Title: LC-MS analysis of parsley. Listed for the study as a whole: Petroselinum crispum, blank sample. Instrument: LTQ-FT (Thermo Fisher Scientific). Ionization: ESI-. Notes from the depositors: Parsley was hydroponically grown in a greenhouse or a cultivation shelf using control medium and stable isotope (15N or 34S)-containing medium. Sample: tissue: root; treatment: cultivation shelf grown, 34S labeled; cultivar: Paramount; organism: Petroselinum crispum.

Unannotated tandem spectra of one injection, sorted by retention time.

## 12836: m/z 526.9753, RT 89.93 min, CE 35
349.2916 7
375.1264 8
442.9744 71
458.3997 5
463.1569 62
480.7899 8
483.1234 5
509.2968 100
510.5254 16

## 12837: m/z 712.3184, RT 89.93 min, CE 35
353.3277 53
520.2458 53
532.5029 51
535.2089 43
577.9457 34
585.5311 58
640.5711 33
664.5451 36
666.8852 55
694.3873 100

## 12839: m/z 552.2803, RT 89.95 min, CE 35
180.0523 100
204.1159 28
221.8518 31
456.3518 64
479.3915 30
507.4705 39
508.4075 33
533.8350 37
534.8846 28
535.5206 33

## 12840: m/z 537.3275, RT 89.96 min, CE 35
254.2514 7
256.1400 11
286.1449 5
478.2767 5
491.1464 8
492.2419 100
492.8505 6
494.5971 5
502.3715 9
519.7808 13

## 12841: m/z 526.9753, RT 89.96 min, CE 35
344.0970 5
412.4813 6
443.1125 100
446.5320 5
463.1166 61
480.2335 4
497.8557 4
508.3680 13
509.2881 44
510.1281 7

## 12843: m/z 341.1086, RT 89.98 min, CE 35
101.0811 14
112.9194 39
143.0636 20
178.9748 80
198.9717 22
208.1119 12
297.1794 35
323.3027 100
324.6634 25
325.3002 40

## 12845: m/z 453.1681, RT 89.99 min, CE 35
175.0679 20
299.1976 4
355.1761 7
399.1595 10
407.4162 100
417.1546 10
435.2196 4

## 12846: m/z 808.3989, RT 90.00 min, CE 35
254.1958 16
271.9583 21
290.2647 22
297.2901 15
653.4360 20
716.6987 20
728.0192 17
746.5009 21
764.4722 100
789.4782 19

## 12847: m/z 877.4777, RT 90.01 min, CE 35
546.1609 33
721.4415 34
755.7410 36
779.2399 34
813.1741 34
815.9839 34
831.3555 100
833.4954 78
859.2346 83
860.1594 47

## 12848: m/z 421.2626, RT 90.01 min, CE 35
221.1961 17
308.8159 21
321.2744 38
325.3913 25
336.3724 19
339.4000 94
341.2118 46
353.0454 48
374.9897 100
403.3022 75

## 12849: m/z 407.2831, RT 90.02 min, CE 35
343.4036 6
389.3626 100

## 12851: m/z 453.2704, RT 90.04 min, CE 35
174.9270 14
399.2546 5
407.3512 100
417.2277 6

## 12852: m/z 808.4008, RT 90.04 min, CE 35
335.1537 20
512.9451 16
535.2929 19
664.4277 21
728.5777 34
761.6901 18
762.6634 31
764.3942 100
789.7047 23
790.7122 34

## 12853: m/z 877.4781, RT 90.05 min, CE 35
716.3056 34
792.9984 19
809.2479 16
813.0511 20
813.9474 11
831.2378 100
833.0148 29
840.8060 15
845.6574 18
849.9706 16

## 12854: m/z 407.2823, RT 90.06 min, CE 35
343.3535 9
389.3781 100

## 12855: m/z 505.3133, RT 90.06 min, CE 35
307.3244 100
308.2999 32

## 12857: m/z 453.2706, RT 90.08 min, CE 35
175.0077 7
407.3713 100
417.1836 5
435.0586 5

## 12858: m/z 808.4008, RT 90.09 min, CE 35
272.0633 34
478.4206 37
514.2188 30
537.1168 54
745.6281 34
761.6086 75
762.6046 48
764.5119 100
789.6026 70
790.8754 83

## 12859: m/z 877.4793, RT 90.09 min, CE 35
551.2667 54
657.2790 47
677.3670 60
738.6349 64
792.4033 59
793.1291 44
813.1612 100
830.7855 54
831.5033 67
859.6042 52

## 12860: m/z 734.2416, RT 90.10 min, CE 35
277.2078 21
412.1959 52
490.1371 15
492.1688 88
610.4323 24
654.1048 100
672.2649 67
689.2840 16
698.4534 21
716.2983 84

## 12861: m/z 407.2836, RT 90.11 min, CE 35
343.4109 7
389.3722 100

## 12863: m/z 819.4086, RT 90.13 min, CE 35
531.4559 28
621.1379 82
665.3690 100
674.2067 31
683.5606 46
713.4042 45
757.2449 35
772.4151 53
773.3440 27
775.4770 50

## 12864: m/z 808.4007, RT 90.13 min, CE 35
308.2340 19
611.4854 37
729.4692 27
746.0639 17
753.7755 21
762.6156 25
764.8123 20
765.6542 22
790.6175 100
791.5386 23

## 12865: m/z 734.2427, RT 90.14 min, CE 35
279.2734 24
412.3251 22
492.0560 100
610.7042 16
637.7219 16
654.3498 36
672.3226 60
686.0983 20
698.1848 38
716.0912 63

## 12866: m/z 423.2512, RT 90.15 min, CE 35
167.1065 23
185.0570 38
291.2953 15
339.1442 16
376.9160 56
379.3572 100
386.0446 14
395.1679 31
405.1600 59
406.1201 18

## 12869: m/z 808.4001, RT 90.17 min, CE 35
308.1418 45
401.1414 59
599.4323 76
717.9555 42
728.2142 56
755.6202 39
762.6971 100
764.3605 67
782.0435 82
791.2792 60

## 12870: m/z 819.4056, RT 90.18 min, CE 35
503.3242 59
577.5353 55
579.3751 44
611.4540 40
665.2890 87
713.3659 72
757.2734 100
775.1680 44
775.7748 54
801.0864 56

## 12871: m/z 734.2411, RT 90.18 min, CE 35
279.3188 40
412.1054 45
492.1038 100
610.4869 27
628.2059 13
654.2880 73
672.4265 59
698.5289 15
713.8497 21
716.1627 26

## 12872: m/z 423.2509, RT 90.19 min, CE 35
255.2356 100

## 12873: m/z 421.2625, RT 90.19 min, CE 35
212.9875 14
235.8662 8
301.0309 9
325.2778 60
341.2270 17
352.9299 14
374.9034 96
377.3654 24
385.2422 13
403.2375 100
